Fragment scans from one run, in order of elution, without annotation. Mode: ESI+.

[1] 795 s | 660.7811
279.1823:11 292.9698:11 307.1494:11 310.2739:13 333.0636:12 349.0493:17 351.1010:36 365.1389:19 367.2119:14 378.2599:22 379.3899:15 380.2994:999 381.3079:327 382.3442:200 383.2318:13 415.1304:11 422.3110:11 453.0235:11 485.2189:24 489.2429:15 521.1168:11 543.2939:15 561.2070:43 577.5323:11 593.2274:11 614.9854:18 618.2998:14 625.0933:14 625.3188:14 625.5557:24 641.3074:50 642.2687:43 642.5115:14 643.2834:79 649.8373:25 650.0507:15

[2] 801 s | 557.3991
177.0471:44 239.1017:55 265.0208:43 275.1411:47 283.2894:101 284.2216:47 300.2839:55 301.0897:45 327.2194:47 341.2416:48 371.2088:347 400.2983:51 401.1083:48 407.1317:60 429.3411:45 439.3673:999 440.3170:45 455.3044:113 479.3035:277 493.2054:46 495.2935:69 509.9605:56 511.3426:52 516.2012:50 521.1854:69 522.4087:56 535.9138:57 537.4762:114 538.3347:569 539.3399:604 540.0775:65 540.2963:109 541.3243:95 547.6815:99 548.3556:102 548.7598:207

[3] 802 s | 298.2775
100.1153:211 120.0991:221 140.1691:173 148.1035:999 160.0797:168 162.1469:339 166.0503:447 170.0843:305 180.0837:247 184.0482:360 186.9907:264 190.2091:169 199.0219:201 200.9592:184 208.1472:183 211.1815:272 212.0700:418 214.2403:149 218.0575:200 224.1752:212 225.0519:558 228.8345:189 230.0840:149 238.9284:225 249.9910:298 250.7745:245 252.0220:169 252.7127:520 253.2011:301 254.9510:838 261.1359:158 278.2178:998 279.0898:572 279.3208:409 280.0703:988

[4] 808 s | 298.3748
109.1300:134 130.9280:186 135.0843:250 148.0511:108 153.1463:100 158.0818:175 171.1469:73 173.0530:146 185.0531:84 187.1782:158 198.9908:70 204.1462:83 206.9594:118 209.1466:94 211.9333:103 225.1113:97 225.8343:226 236.0532:143 238.1156:225 239.0150:132 241.2847:114 250.0851:72 251.0874:92 252.9829:257 261.1470:68 269.1676:211 274.8968:230 278.2350:214 279.2268:765 280.0017:999 285.1165:211

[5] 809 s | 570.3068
177.0816:139 197.0245:54 221.1049:160 227.2648:62 257.2318:74 283.1531:86 301.1383:85 309.2080:64 313.1888:70 315.1976:118 327.1672:119 371.1949:999 372.1465:116 383.0809:85 428.2533:61 436.7248:144 437.2385:129 439.2944:113 449.8343:58 491.2611:69 495.3029:74 506.4049:58 507.3729:76 508.3553:62 509.4132:53 520.3599:64 524.4036:95 524.9979:54 535.3147:69 550.4633:421 550.6793:83 551.3695:664 552.4100:277 553.3060:804 554.3582:128 561.7554:424

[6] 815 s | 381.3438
125.0267:44 132.9576:72 136.0841:55 153.0210:59 183.0839:78 193.1190:77 194.8655:54 203.1786:109 207.0842:191 213.0215:41 245.1471:36 252.1786:39 255.1466:44 258.1468:78 269.0529:50 291.1168:54 309.1469:68 310.2702:154 311.2407:56 312.8347:42 318.8237:38 333.2402:42 337.2719:57 339.1692:75 340.0534:57 341.1695:223 344.7407:54 345.1046:55 352.1781:71 356.9907:59 357.3991:86 358.0532:104 362.2643:245 363.2605:999 364.3044:295 365.2406:270

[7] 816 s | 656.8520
219.0533:11 221.1126:34 265.1190:13 309.1211:26 313.2361:101 317.0219:11 353.1796:11 357.2305:75 358.1968:14 371.2425:12 383.4522:10 397.0530:11 415.2368:145 416.2503:37 459.1270:12 463.4144:17 507.5143:17 551.4272:42 584.3348:11 595.4488:39 596.2924:29 620.9597:11 638.3130:19 638.6406:35 639.3363:999 639.8175:15 640.3391:265 641.3963:42 654.4080:11

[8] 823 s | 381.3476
147.0219:320 151.1465:152 165.0185:135 183.0219:122 197.1153:143 198.0530:128 201.1159:290 207.0846:105 208.2404:92 217.1669:162 221.2018:95 227.1077:285 238.7718:92 251.9595:95 265.2076:208 269.1562:207 280.2097:234 294.6782:130 297.1781:119 312.8030:143 320.1154:172 322.0094:176 327.0853:119 329.3017:328 335.0627:92 338.3387:147 339.2572:147 345.2415:109 350.3656:172 359.3698:152 361.4000:155 362.2863:193 363.2756:999 364.2770:138 365.2637:88 379.2405:97

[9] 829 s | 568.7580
175.1002:28 221.0970:47 227.1675:31 269.2327:27 283.3086:72 284.2357:29 298.3139:26 309.0462:27 312.9861:34 327.1735:58 371.2077:281 381.3614:25 402.1762:26 425.2823:30 457.2938:28 463.3516:31 501.2808:66 505.4205:32 506.4283:24 511.3525:34 522.1410:38 523.3221:32 524.4797:26 525.3101:27 533.3475:65 534.5237:31 549.0815:40 549.4513:109 550.2065:59 550.4513:101 550.7162:28 551.3981:999 551.8717:25 552.3236:262 553.3187:282 558.2944:34

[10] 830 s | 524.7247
161.1638:13 177.1214:36 221.1620:22 239.1365:24 241.2069:12 265.0741:15 270.2469:25 272.1233:11 283.2025:66 293.0712:14 296.2718:16 297.2015:32 313.2893:25 314.1735:18 315.1359:21 326.7411:19 327.1814:222 340.3623:14 357.1300:11 359.2741:12 419.1356:21 421.4723:26 451.5446:11 463.3112:26 468.3850:19 477.1135:18 479.3552:37 480.2263:24 491.2834:18 505.4701:34 506.4599:52 507.3521:999 508.3528:437 508.9772:27 509.3063:207 514.6757:19

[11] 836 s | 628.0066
223.0407:478 224.9536:95 231.1005:104 269.2167:679 270.3391:120 275.0169:106 277.1522:138 283.2613:890 284.2925:332 297.2438:146 355.0330:999 356.0640:151 371.0549:466 371.9554:154 379.3199:158 415.2003:360 429.0499:386 439.2643:106 445.0269:182 446.0367:153 566.2953:117 575.4570:166 582.8185:194 583.4008:270 590.3489:98 591.3627:133 592.3972:137 593.1827:108 593.6350:237 593.8749:113 608.3308:180 609.3545:479 610.3799:412 611.0835:273 611.3364:403 618.8279:119

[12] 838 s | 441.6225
147.0957:237 183.1155:111 184.1019:188 189.1419:219 215.0869:117 225.0196:157 241.0531:120 270.2351:195 295.1933:290 298.2875:168 304.3048:127 306.7863:231 309.2594:339 310.3802:136 313.2615:119 315.2320:472 337.2136:245 338.2406:120 339.2261:231 343.1845:164 353.1198:218 360.0844:140 370.2406:151 373.2366:340 394.9214:113 395.2780:366 396.2835:193 397.4518:153 405.2423:308 415.2238:282 422.3058:487 422.7493:113 423.3186:999 423.8685:111 424.3029:599 425.2577:737

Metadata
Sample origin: Fungi
Acquired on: amaZon X
Preparation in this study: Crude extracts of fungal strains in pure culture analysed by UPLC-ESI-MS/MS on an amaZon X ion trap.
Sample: material: crude extract of pure fungal culture; setting: root endosphere isolate; method: UPLC-ESI-MS/MS, amaZon X
Data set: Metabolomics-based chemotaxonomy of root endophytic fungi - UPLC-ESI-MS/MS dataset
